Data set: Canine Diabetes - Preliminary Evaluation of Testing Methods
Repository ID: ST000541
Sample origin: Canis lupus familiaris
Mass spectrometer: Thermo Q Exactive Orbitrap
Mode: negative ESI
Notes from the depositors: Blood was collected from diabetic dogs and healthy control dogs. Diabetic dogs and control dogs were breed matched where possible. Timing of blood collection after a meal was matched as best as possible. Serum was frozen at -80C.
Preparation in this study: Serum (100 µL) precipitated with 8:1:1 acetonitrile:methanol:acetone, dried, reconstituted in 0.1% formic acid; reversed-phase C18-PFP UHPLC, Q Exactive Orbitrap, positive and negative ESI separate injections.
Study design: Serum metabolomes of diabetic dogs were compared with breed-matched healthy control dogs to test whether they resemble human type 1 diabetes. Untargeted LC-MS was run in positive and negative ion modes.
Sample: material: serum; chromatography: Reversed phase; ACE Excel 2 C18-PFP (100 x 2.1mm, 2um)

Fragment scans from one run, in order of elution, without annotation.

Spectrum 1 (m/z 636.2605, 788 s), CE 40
strong (>30%): 116.9285
medium (5-30%): 99.9257

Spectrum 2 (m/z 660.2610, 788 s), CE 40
strong (>30%): 116.9285
weak (<5%): 92.0851

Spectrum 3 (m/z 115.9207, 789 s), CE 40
strong (>30%): 99.9258
medium (5-30%): 97.9312 115.9207

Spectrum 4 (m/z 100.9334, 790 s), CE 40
strong (>30%): 100.9334
weak (<5%): 92.0865 83.9304 73.0289

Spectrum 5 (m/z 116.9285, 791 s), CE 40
strong (>30%): 116.9286 99.9257
weak (<5%): 92.0839

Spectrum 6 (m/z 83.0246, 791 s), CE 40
strong (>30%): 83.0247
weak (<5%): 66.9585 52.1402 56.2648

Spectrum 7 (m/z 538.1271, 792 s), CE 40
strong (>30%): 92.0824 99.9257
medium (5-30%): 161.3640 116.6805 421.5750 174.7024 308.5277 51.1992 213.3293 135.0769 138.3421

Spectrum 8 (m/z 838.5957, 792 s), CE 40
strong (>30%): 92.0827 78.9586 96.8821 77.0362

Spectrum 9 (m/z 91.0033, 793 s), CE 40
strong (>30%): 65.0141 82.0648 63.8918 58.9346

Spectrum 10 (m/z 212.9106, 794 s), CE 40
strong (>30%): 118.9242 197.9921 177.9029
medium (5-30%): 115.9205 68.9954 124.1081

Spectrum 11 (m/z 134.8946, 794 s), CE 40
strong (>30%): 134.8947
medium (5-30%): 99.9257

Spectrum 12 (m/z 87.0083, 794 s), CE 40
strong (>30%): 87.0083
medium (5-30%): 83.7436 60.2043 60.1255

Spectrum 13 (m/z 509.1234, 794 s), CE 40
strong (>30%): 99.9257 509.1256
medium (5-30%): 92.0844 249.0797 194.9054 115.9200 168.8686 416.1918

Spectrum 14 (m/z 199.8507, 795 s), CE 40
strong (>30%): 199.8499 99.9259
medium (5-30%): 116.0469 145.1649 132.0148 128.9212

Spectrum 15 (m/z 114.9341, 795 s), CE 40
strong (>30%): 114.9342 97.9311
weak (<5%): 68.9952

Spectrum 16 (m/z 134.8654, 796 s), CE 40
strong (>30%): 134.8658
medium (5-30%): 99.9258

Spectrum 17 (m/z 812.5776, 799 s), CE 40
strong (>30%): 92.0843 752.5619 303.2357 390.2870 384.1301 524.7324 337.9724 464.6674

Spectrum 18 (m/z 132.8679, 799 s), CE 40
strong (>30%): 132.8680
weak (<5%): 65.0140 106.0418

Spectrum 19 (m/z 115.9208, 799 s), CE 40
strong (>30%): 99.9258
medium (5-30%): 97.9312

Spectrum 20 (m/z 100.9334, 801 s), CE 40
strong (>30%): 100.9334
weak (<5%): 92.0841 83.9304

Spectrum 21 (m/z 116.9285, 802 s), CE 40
strong (>30%): 116.9285 99.9258

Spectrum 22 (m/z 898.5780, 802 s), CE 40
strong (>30%): 112.9859 92.0844 116.9279
medium (5-30%): 251.2407 137.1409 71.9004 109.0993 328.9058

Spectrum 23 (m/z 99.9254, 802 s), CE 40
strong (>30%): 99.9258
weak (<5%): 97.9308 71.0129 81.8846

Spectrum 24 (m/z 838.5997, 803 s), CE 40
strong (>30%): 303.2337 116.8798 336.2590 258.1845 106.9667 142.9627 67.9612

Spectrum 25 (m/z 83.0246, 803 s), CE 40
strong (>30%): 83.0247
weak (<5%): 68.0008

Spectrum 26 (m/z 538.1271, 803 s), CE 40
strong (>30%): 99.9258
medium (5-30%): 118.9243 148.0509 160.8392 186.0507 50.0589 160.0424 58.9526 99.9193 79.9815

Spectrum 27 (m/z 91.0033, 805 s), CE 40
strong (>30%): 50.6481

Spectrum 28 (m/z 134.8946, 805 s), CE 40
strong (>30%): 134.8947
medium (5-30%): 99.9258

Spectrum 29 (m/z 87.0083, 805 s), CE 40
strong (>30%): 87.0084
medium (5-30%): 82.8695 59.4446 60.8033 53.7984

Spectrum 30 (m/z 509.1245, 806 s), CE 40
strong (>30%): 99.9258 509.1224 177.9032
medium (5-30%): 177.9394 115.9207 81.9267 440.2766 431.2010

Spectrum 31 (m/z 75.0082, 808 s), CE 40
strong (>30%): 75.0084
weak (<5%): 59.9919

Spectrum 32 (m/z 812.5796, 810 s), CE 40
strong (>30%): 92.0841 303.2350 489.0518 78.9585 196.0995 411.2119 186.8551

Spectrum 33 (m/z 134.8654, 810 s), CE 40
strong (>30%): 134.8658 99.9258

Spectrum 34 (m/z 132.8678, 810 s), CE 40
strong (>30%): 132.8679
weak (<5%): 56.9162 97.9311 115.9200

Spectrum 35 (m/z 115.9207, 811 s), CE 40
strong (>30%): 99.9258
medium (5-30%): 97.9311

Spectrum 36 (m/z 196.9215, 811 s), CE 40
strong (>30%): 94.9261 78.9587 181.0023 68.9953 106.9267 162.8389 92.0835 88.0483 57.9509 73.0043 178.8917 90.9884

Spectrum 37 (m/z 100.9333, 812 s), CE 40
strong (>30%): 100.9334
weak (<5%): 92.0852 83.9304 73.0289

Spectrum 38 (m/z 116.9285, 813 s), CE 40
strong (>30%): 116.9285 99.9258

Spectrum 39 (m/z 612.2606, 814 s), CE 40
strong (>30%): 116.9286
medium (5-30%): 99.9259

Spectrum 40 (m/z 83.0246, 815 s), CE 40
strong (>30%): 83.0246
weak (<5%): 68.0011 66.9583 70.0608
